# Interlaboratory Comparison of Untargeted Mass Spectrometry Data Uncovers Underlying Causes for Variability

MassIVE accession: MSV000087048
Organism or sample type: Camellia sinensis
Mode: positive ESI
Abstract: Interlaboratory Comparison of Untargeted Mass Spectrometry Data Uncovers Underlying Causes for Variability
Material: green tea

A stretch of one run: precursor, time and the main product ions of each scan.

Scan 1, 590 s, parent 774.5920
peak_mz,Int.
184.0741,83
184.1140,4
185.0773,5
756.5538,100
756.6380,3
757.5569,48
758.5602,12
759.5630,2

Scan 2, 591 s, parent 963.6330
peak_mz,Int.
963.5054,1
963.6002,100
963.6973,3

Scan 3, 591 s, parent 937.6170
peak_mz,Int.
937.4954,1
937.5840,100
937.6787,3

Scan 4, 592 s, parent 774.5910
peak_mz,Int.
184.0741,86
184.1143,4
185.0767,5
756.5531,100
756.6378,2
757.5565,48
758.5598,13
759.5626,2

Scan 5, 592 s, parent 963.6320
peak_mz,Int.
963.5021,1
963.6005,100
963.6992,3

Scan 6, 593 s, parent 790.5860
peak_mz,Int.
184.0740,100
184.1131,3
185.0771,6
662.4406,7
663.4413,3
756.5527,16
757.5557,8
758.5578,2
772.5486,16
773.5518,9
774.5538,2

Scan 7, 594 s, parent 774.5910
peak_mz,Int.
184.0740,85
184.1140,4
185.0765,5
756.5530,100
756.6385,2
757.5558,48
758.5598,13
759.5616,2

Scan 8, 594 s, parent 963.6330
peak_mz,Int.
963.5073,1
963.6001,100
963.6946,3

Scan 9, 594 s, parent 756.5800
peak_mz,Int.
184.0739,100
184.1130,3
185.0764,5

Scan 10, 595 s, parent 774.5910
peak_mz,Int.
184.0742,85
184.1144,4
185.0770,5
756.5535,100
756.6391,2
757.5567,47
758.5602,12
759.5629,2

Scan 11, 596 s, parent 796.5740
peak_mz,Int.
86.0971,4
184.0738,25
613.4798,23
614.4825,8
737.4723,100
737.5523,3
738.4755,44
739.4784,11
780.5523,5
782.5682,18

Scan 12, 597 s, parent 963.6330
peak_mz,Int.
796.5444,100
